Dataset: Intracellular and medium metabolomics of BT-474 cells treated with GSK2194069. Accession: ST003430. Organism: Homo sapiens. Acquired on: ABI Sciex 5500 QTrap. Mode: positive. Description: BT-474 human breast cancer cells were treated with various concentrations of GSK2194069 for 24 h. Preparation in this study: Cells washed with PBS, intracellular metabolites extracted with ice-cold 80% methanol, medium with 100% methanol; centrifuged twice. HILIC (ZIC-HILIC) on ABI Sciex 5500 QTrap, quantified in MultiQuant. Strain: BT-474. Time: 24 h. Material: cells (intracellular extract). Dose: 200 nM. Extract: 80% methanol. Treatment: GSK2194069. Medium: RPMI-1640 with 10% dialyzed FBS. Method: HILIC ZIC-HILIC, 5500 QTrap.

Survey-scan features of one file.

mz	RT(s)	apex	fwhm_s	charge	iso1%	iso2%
86.096	265	5.1e6	26	-	-	-
69.070	265	4.8e6	14	-	-	-
122.027	370	4.8e4	23	-	-	-
90.055	380	7.7e6	17	-	-	-
90.055	403	4.5e5	11	-	-	-
122.027	410	4.7e4	15	-	-	-
76.039	414	1.8e6	10	-	-	-
60.080	593	1.3e6	24	-	-	-
60.080	734	4.2e3	9	-	-	-
